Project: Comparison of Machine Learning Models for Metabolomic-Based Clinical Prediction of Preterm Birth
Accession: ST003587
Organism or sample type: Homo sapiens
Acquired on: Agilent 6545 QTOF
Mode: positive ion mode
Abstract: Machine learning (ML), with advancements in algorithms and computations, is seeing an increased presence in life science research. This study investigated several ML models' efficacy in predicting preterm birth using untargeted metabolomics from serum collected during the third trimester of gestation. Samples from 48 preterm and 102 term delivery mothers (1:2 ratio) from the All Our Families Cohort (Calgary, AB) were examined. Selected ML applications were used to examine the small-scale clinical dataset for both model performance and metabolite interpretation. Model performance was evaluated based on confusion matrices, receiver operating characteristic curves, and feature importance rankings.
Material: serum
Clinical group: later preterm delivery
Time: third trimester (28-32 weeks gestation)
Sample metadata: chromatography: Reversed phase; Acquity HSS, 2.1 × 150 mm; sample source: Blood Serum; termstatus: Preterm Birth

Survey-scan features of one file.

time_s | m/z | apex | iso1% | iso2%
286 | 405.758 | 7.6e2 | - | -
286 | 592.344 | 7.1e2 | - | -
286 | 363.477 | 5.0e2 | - | -
286 | 733.422 | 4.9e2 | - | -
287 | 483.775 | 5.8e2 | - | -
287 | 593.348 | 4.8e2 | - | -
287 | 525.738 | 6.7e2 | 59 | -
287 | 495.275 | 5.8e2 | - | -
287 | 255.120 | 2.6e3 | 12 | -
287 | 830.476 | 1.2e3 | 66 | -
287 | 121.088 | 8.4e2 | - | -
287 | 416.749 | 5.1e2 | - | -
287 | 917.027 | 5.0e2 | - | -
288 | 126.091 | 2.1e3 | - | -
288 | 239.088 | 1.6e3 | - | -
288 | 251.175 | 1.4e3 | - | -
288 | 837.482 | 6.5e2 | 76 | -
288 | 261.067 | 5.6e2 | - | -
288 | 894.513 | 5.5e2 | - | -
288 | 698.904 | 5.3e2 | - | -
288 | 391.192 | 1.5e3 | - | -
288 | 839.481 | 1.1e3 | - | -
288 | 895.015 | 9.9e2 | 92 | -
288 | 886.010 | 8.9e2 | 117 | -
288 | 345.150 | 1.1e3 | - | -
288 | 655.278 | 6.2e2 | 70 | -
289 | 666.270 | 7.5e2 | 64 | -
289 | 887.515 | 5.1e2 | - | -
289 | 459.243 | 9.7e2 | 40 | -
289 | 254.107 | 6.4e2 | - | -
289 | 781.949 | 5.4e2 | 112 | -
289 | 643.370 | 5.3e2 | - | -
289 | 306.205 | 2.7e3 | 16 | -
289 | 251.124 | 2.5e3 | - | -
289 | 139.075 | 2.5e3 | - | -
289 | 215.125 | 9.5e2 | - | -
289 | 789.463 | 8.7e2 | - | -
289 | 414.234 | 7.6e2 | - | -
289 | 565.223 | 6.4e2 | 56 | -
290 | 165.088 | 3.1e3 | - | -
290 | 941.544 | 9.9e2 | 76 | -
290 | 791.455 | 5.7e2 | - | -
290 | 576.214 | 5.5e2 | - | -
290 | 161.057 | 5.3e2 | - | -
290 | 972.560 | 5.1e2 | - | -
290 | 475.323 | 9.7e2 | - | -
290 | 613.337 | 9.1e2 | 37 | -
290 | 580.344 | 8.2e2 | 49 | -
290 | 887.013 | 6.3e2 | - | -
290 | 249.109 | 2.7e3 | 11 | -
290 | 957.572 | 1.6e3 | - | -
290 | 95.085 | 1.2e3 | - | -
290 | 318.163 | 1.1e3 | 31 | -
290 | 109.101 | 8.9e2 | - | -
290 | 894.014 | 5.5e2 | - | -
291 | 203.065 | 7.8e2 | - | -
291 | 140.546 | 6.2e2 | - | -
291 | 942.045 | 9.7e2 | - | -
291 | 191.067 | 9.6e2 | - | -
291 | 224.125 | 7.5e2 | - | -
291 | 698.403 | 7.0e2 | - | -
291 | 151.075 | 6.7e2 | - | -
291 | 949.548 | 5.7e2 | 70 | -
291 | 455.260 | 5.1e2 | - | -
291 | 183.101 | 5.1e2 | - | -
291 | 201.111 | 1.2e3 | - | -
291 | 950.548 | 8.9e2 | 95 | -
291 | 461.794 | 5.0e2 | - | -
292 | 172.133 | 1.9e3 | - | -
292 | 538.808 | 1.4e3 | - | -
292 | 788.465 | 1.2e3 | - | -
292 | 123.080 | 1.1e3 | - | -
292 | 297.179 | 9.6e2 | - | -
292 | 263.085 | 5.3e2 | - | -
292 | 472.283 | 5.0e2 | - | -
292 | 692.413 | 4.8e2 | - | -
292 | 137.059 | 8.7e2 | - | -
292 | 247.055 | 8.4e2 | - | -
292 | 355.209 | 6.0e2 | - | -
292 | 902.522 | 5.9e2 | - | -
292 | 753.937 | 5.6e2 | - | -
292 | 527.816 | 4.9e2 | - | -
292 | 973.063 | 4.8e2 | - | -
292 | 225.109 | 3.5e3 | 12 | -
292 | 809.470 | 7.3e2 | - | -
292 | 195.149 | 5.3e2 | - | -
293 | 317.155 | 1.7e3 | - | -
293 | 997.579 | 8.2e2 | 67 | -
293 | 461.292 | 7.4e2 | - | -
293 | 951.550 | 5.8e2 | - | -
293 | 212.126 | 1.7e3 | - | -
293 | 372.224 | 1.0e3 | - | -
293 | 900.528 | 6.0e2 | - | -
293 | 948.550 | 5.2e2 | - | -
293 | 846.505 | 2.3e3 | 48 | -
293 | 539.311 | 9.9e2 | - | -
293 | 754.438 | 6.0e2 | - | -
294 | 352.164 | 1.1e3 | - | -
294 | 703.412 | 7.4e2 | - | -
294 | 315.135 | 9.6e2 | - | -
294 | 958.572 | 8.8e2 | - | -
294 | 997.078 | 6.4e2 | - | -
294 | 691.411 | 4.8e2 | - | -
294 | 182.087 | 9.7e2 | - | -
295 | 899.531 | 8.3e2 | - | -
295 | 227.088 | 7.3e2 | - | -
295 | 572.359 | 5.1e2 | - | -
295 | 239.124 | 3.1e3 | - | -
295 | 483.288 | 8.5e2 | - | -
295 | 809.972 | 5.7e2 | - | -
295 | 649.876 | 1.4e3 | - | -
296 | 268.151 | 2.0e3 | - | -
296 | 516.826 | 6.6e2 | - | -
296 | 706.414 | 6.5e2 | - | -
296 | 265.140 | 5.0e2 | - | -
296 | 182.190 | 1.1e3 | - | -
296 | 340.177 | 9.4e2 | 52 | -
296 | 297.094 | 9.1e2 | - | -
296 | 971.370 | 5.0e2 | - | -
296 | 217.154 | 2.7e3 | 13 | -
296 | 199.094 | 2.5e3 | 13 | -
296 | 650.379 | 1.1e3 | - | -
296 | 387.160 | 6.6e2 | - | -
296 | 657.374 | 5.0e2 | 62 | -
296 | 583.350 | 5.0e2 | - | -
297 | 486.189 | 6.9e2 | - | -
297 | 345.187 | 6.2e2 | - | -
297 | 594.343 | 1.4e3 | 68 | -
298 | 435.218 | 9.5e2 | - | -
298 | 178.086 | 8.6e2 | - | -
298 | 920.538 | 6.1e2 | - | -
298 | 132.080 | 5.0e2 | - | -
298 | 169.086 | 7.0e2 | - | -
298 | 109.064 | 6.5e2 | - | -
298 | 279.181 | 9.2e2 | - | -
299 | 191.115 | 1.0e3 | - | -
299 | 327.140 | 9.2e2 | - | -
299 | 140.095 | 8.4e2 | - | -
299 | 414.200 | 5.8e2 | - | -
299 | 712.417 | 5.2e2 | - | -
299 | 636.370 | 5.2e2 | - | -
299 | 213.146 | 1.2e3 | - | -
299 | 742.301 | 6.8e2 | - | -
299 | 814.480 | 5.4e2 | 66 | -
299 | 747.437 | 5.0e2 | 60 | -
299 | 465.265 | 2.3e3 | 21 | -
300 | 705.912 | 1.1e3 | - | -
300 | 976.571 | 5.5e2 | - | -
300 | 165.088 | 1.1e3 | - | -
300 | 823.484 | 5.8e2 | 75 | -
300 | 281.098 | 6.9e2 | - | -
300 | 921.039 | 5.7e2 | - | -
300 | 650.879 | 5.0e2 | - | -
300 | 196.094 | 9.1e2 | - | -
301 | 207.098 | 2.3e3 | - | -
301 | 231.122 | 1.7e3 | - | -
301 | 705.411 | 1.5e3 | - | -
301 | 872.515 | 1.4e3 | - | -
301 | 761.447 | 1.3e3 | 36 | -
301 | 164.557 | 9.2e2 | - | -
301 | 213.110 | 6.4e2 | - | -
301 | 175.073 | 1.3e3 | - | -
302 | 760.945 | 1.5e3 | 41 | -
302 | 372.224 | 6.1e2 | - | -
302 | 816.980 | 1.3e3 | 59 | -
302 | 362.189 | 9.2e2 | 31 | -
303 | 235.093 | 1.9e3 | - | -
303 | 282.131 | 5.3e2 | - | -
303 | 279.119 | 1.4e3 | - | -
303 | 95.085 | 5.3e2 | - | -
303 | 934.551 | 4.7e2 | - | -
303 | 181.083 | 2.5e3 | - | -
303 | 111.080 | 1.7e3 | - | -
303 | 361.182 | 1.6e3 | - | -
303 | 114.091 | 1.2e3 | - | -
303 | 257.099 | 8.7e2 | - | -
304 | 816.480 | 1.5e3 | - | -
304 | 768.452 | 5.2e2 | - | -
304 | 872.013 | 1.1e3 | 66 | -
304 | 927.547 | 1.1e3 | - | -
304 | 479.244 | 6.0e2 | - | -
304 | 802.478 | 5.3e2 | - | -
304 | 984.577 | 5.3e2 | - | -
305 | 244.107 | 9.4e2 | - | -
305 | 983.081 | 8.3e2 | - | -
305 | 188.070 | 6.9e2 | - | -
305 | 219.099 | 5.5e2 | - | -
306 | 150.089 | 2.2e3 | - | -
306 | 251.184 | 2.2e3 | 14 | -
306 | 401.176 | 1.4e3 | - | -
306 | 509.291 | 1.3e3 | - | -
306 | 221.114 | 1.3e3 | - | -
306 | 928.048 | 1.1e3 | 75 | -
306 | 167.593 | 5.4e2 | - | -
306 | 124.557 | 2.9e3 | - | -
306 | 159.536 | 1.9e3 | 22 | -
306 | 177.088 | 1.7e3 | - | -
306 | 139.022 | 1.6e3 | - | -
306 | 823.986 | 5.7e2 | - | -
306 | 359.166 | 5.5e2 | - | -
306 | 990.586 | 4.7e2 | - | -
306 | 301.065 | 7.1e2 | - | -
306 | 277.037 | 5.0e2 | - | -
307 | 335.136 | 1.8e3 | 19 | -
307 | 145.070 | 1.4e3 | - | -
307 | 212.059 | 1.7e3 | - | -
307 | 104.044 | 1.4e3 | - | -
307 | 983.582 | 1.1e3 | 63 | -
307 | 384.203 | 8.4e2 | - | -
307 | 879.519 | 5.7e2 | - | -
307 | 83.085 | 4.8e2 | - | -
307 | 189.088 | 2.8e3 | 11 | -
307 | 287.145 | 1.8e3 | - | -
307 | 153.090 | 7.8e2 | - | -
307 | 221.078 | 5.2e2 | - | -
307 | 259.151 | 5.0e2 | - | -
308 | 233.114 | 4.9e2 | - | -
308 | 232.985 | 1.7e3 | - | -
309 | 674.255 | 1.0e3 | 76 | -
309 | 663.265 | 1.2e3 | 76 | -
309 | 267.994 | 6.9e2 | - | -
309 | 685.246 | 6.9e2 | - | -
309 | 483.292 | 6.7e2 | - | -
309 | 109.101 | 6.0e2 | - | -
309 | 167.070 | 5.1e2 | - | -
310 | 682.239 | 1.4e3 | 72 | -
310 | 157.133 | 5.8e2 | - | -
310 | 247.093 | 5.9e2 | - | -
310 | 685.749 | 5.9e2 | - | -
311 | 163.549 | 6.9e2 | - | -
311 | 291.111 | 2.1e3 | - | -
311 | 256.165 | 8.9e2 | - | -
312 | 406.214 | 8.8e2 | - | -
312 | 131.085 | 6.6e2 | - | -
312 | 240.120 | 2.4e3 | - | -
312 | 224.125 | 1.2e3 | - | -
313 | 164.104 | 3.1e3 | - | -
313 | 405.207 | 1.5e3 | - | -
313 | 553.317 | 8.4e2 | - | -
313 | 252.127 | 6.8e2 | - | -
313 | 267.155 | 2.6e3 | 18 | -
313 | 249.109 | 1.2e3 | - | -
313 | 263.124 | 8.1e2 | - | -
313 | 167.106 | 7.2e2 | - | -
314 | 107.512 | 7.5e2 | - | -
314 | 135.044 | 9.8e2 | - | -
314 | 123.057 | 1.4e3 | - | -
314 | 172.073 | 4.7e2 | - | -
315 | 208.130 | 1.2e3 | - | -
315 | 207.158 | 1.6e3 | - | -
315 | 312.143 | 5.7e2 | - | -
315 | 217.106 | 1.6e3 | - | -
315 | 719.261 | 7.4e2 | - | -
315 | 403.191 | 7.2e2 | - | -
315 | 173.080 | 5.8e2 | - | -
316 | 255.120 | 3.0e3 | 12 | -
316 | 731.757 | 1.1e3 | 80 | -
316 | 283.114 | 2.2e3 | 17 | -
316 | 491.490 | 8.9e2 | - | -
316 | 725.743 | 6.5e2 | 72 | -
316 | 736.731 | 6.5e2 | 77 | -
316 | 742.746 | 5.3e2 | 68 | -
316 | 739.739 | 6.6e2 | 101 | -
316 | 750.730 | 4.9e2 | 60 | -
317 | 728.748 | 1.1e3 | 69 | -
317 | 130.123 | 8.4e2 | - | -
317 | 386.239 | 5.8e2 | - | -
318 | 223.072 | 5.6e2 | - | -
318 | 227.089 | 1.0e3 | - | -
318 | 295.150 | 9.8e2 | - | -
318 | 353.119 | 2.5e3 | 14 | -
318 | 383.202 | 1.2e3 | - | -
318 | 389.179 | 6.0e2 | - | -
318 | 597.343 | 5.1e2 | - | -
318 | 210.146 | 4.9e2 | - | -
319 | 337.124 | 7.0e2 | - | -
319 | 277.104 | 5.4e2 | - | -
319 | 172.133 | 5.0e2 | - | -
319 | 480.284 | 8.4e2 | - | -
320 | 327.140 | 1.5e3 | 16 | -
320 | 287.125 | 7.4e2 | - | -
320 | 295.114 | 4.7e2 | - | -
320 | 186.148 | 1.1e3 | - | -
321 | 450.240 | 6.2e2 | - | -
321 | 322.133 | 5.4e2 | - | -
321 | 275.088 | 5.1e2 | - | -
321 | 223.093 | 2.3e3 | - | -
321 | 221.114 | 1.6e3 | - | -
321 | 449.234 | 1.2e3 | - | -
321 | 231.023 | 9.8e2 | - | -
322 | 362.221 | 1.0e3 | - | -
323 | 171.049 | 7.2e2 | - | -
324 | 153.090 | 7.0e2 | - | -
324 | 447.218 | 9.2e2 | - | -
324 | 218.211 | 1.5e3 | - | -
324 | 265.104 | 8.4e2 | - | -
324 | 209.048 | 5.8e2 | - | -
324 | 359.202 | 4.9e2 | - | -
325 | 215.065 | 1.2e3 | - | -
325 | 197.116 | 8.9e2 | - | -
325 | 331.171 | 7.3e2 | - | -
326 | 305.134 | 6.0e2 | - | -
326 | 523.307 | 2.6e3 | 28 | -
326 | 630.740 | 1.0e3 | 82 | -
326 | 127.538 | 5.3e2 | - | -
326 | 638.723 | 2.5e3 | 62 | -
326 | 619.749 | 2.0e3 | 62 | -
326 | 197.078 | 1.6e3 | - | -
326 | 237.109 | 1.3e3 | - | -
326 | 220.101 | 5.2e2 | - | -
326 | 641.730 | 4.8e2 | - | -
327 | 369.150 | 1.8e3 | 16 | -
327 | 493.260 | 8.4e2 | - | -
327 | 219.060 | 5.9e2 | - | -
327 | 163.133 | 2.6e3 | - | -
327 | 101.043 | 5.4e2 | - | -
328 | 355.135 | 8.9e2 | - | -
328 | 247.086 | 7.9e2 | - | -
328 | 221.078 | 5.9e2 | - | -
328 | 177.088 | 5.1e2 | - | -
328 | 313.125 | 4.9e2 | - | -
329 | 241.203 | 2.0e3 | 30 | -
329 | 241.104 | 1.6e3 | - | -
329 | 194.087 | 1.0e3 | - | -
329 | 223.169 | 7.4e2 | - | -
329 | 359.008 | 6.1e2 | - | -
329 | 279.119 | 1.6e3 | - | -
329 | 312.177 | 9.3e2 | - | -
330 | 287.145 | 5.5e2 | - | -
330 | 191.067 | 2.5e3 | - | -
330 | 406.248 | 1.1e3 | - | -
330 | 123.080 | 9.9e2 | - | -
330 | 282.205 | 9.6e2 | - | -
331 | 255.158 | 1.0e3 | - | -
331 | 291.179 | 6.4e2 | - | -
331 | 134.546 | 3.1e3 | - | -
331 | 309.166 | 1.0e3 | - | -
331 | 139.006 | 1.0e3 | - | -
331 | 125.541 | 1.0e3 | - | -
331 | 211.094 | 3.0e3 | 12 | -
331 | 233.075 | 2.4e3 | - | -
331 | 223.130 | 1.7e3 | - | -
331 | 171.102 | 1.1e3 | - | -
331 | 268.085 | 8.4e2 | - | -
331 | 180.033 | 7.4e2 | - | -
331 | 491.244 | 7.3e2 | - | -
331 | 125.096 | 6.0e2 | - | -
331 | 415.162 | 5.0e2 | - | -
332 | 227.059 | 2.4e3 | - | -
332 | 309.130 | 2.2e3 | 16 | -
332 | 567.333 | 1.5e3 | - | -
332 | 165.067 | 7.6e2 | - | -
333 | 215.128 | 1.6e3 | - | -
333 | 277.101 | 1.0e3 | - | -
333 | 345.187 | 1.4e3 | - | -
333 | 233.137 | 8.7e2 | - | -
333 | 375.197 | 1.0e3 | 38 | -
333 | 156.560 | 8.7e2 | - | -
333 | 453.184 | 6.7e2 | - | -
334 | 537.285 | 6.4e2 | - | -
334 | 113.059 | 5.0e2 | - | -
335 | 329.155 | 1.3e3 | - | -
335 | 235.153 | 6.6e2 | - | -
335 | 298.133 | 5.1e2 | - | -
335 | 283.151 | 1.2e3 | - | -
335 | 198.148 | 7.2e2 | - | -
335 | 160.991 | 2.7e3 | - | -
335 | 101.059 | 9.0e2 | - | -
335 | 305.098 | 8.2e2 | - | -
336 | 202.017 | 1.5e3 | - | -
336 | 217.989 | 6.0e2 | - | -
336 | 234.993 | 5.0e2 | - | -
336 | 208.034 | 1.0e3 | - | -
336 | 206.114 | 5.4e2 | - | -
336 | 213.073 | 5.2e2 | - | -
336 | 231.170 | 8.3e2 | - | -
337 | 331.150 | 1.2e3 | - | -
337 | 197.115 | 1.1e3 | - | -
337 | 563.197 | 1.1e3 | - | -
337 | 565.194 | 6.7e2 | - | -
337 | 242.071 | 6.5e2 | - | -
337 | 249.109 | 2.1e3 | - | -
337 | 267.119 | 1.4e3 | - | -
337 | 281.099 | 1.3e3 | - | -
337 | 611.358 | 9.1e2 | - | -
337 | 205.083 | 1.3e3 | - | -
337 | 155.106 | 5.4e2 | - | -
338 | 285.166 | 2.0e3 | - | -
338 | 312.148 | 1.3e3 | - | -
338 | 109.101 | 7.3e2 | - | -
338 | 271.114 | 2.4e3 | - | -
338 | 221.078 | 2.0e3 | - | -
338 | 450.273 | 1.2e3 | - | -
338 | 235.093 | 7.6e2 | - | -
338 | 161.065 | 5.8e2 | - | -
338 | 535.269 | 5.4e2 | - | -
338 | 131.001 | 2.1e3 | - | -
338 | 275.079 | 2.0e3 | - | -
338 | 210.102 | 1.3e3 | 25 | -
338 | 217.081 | 1.2e3 | - | -
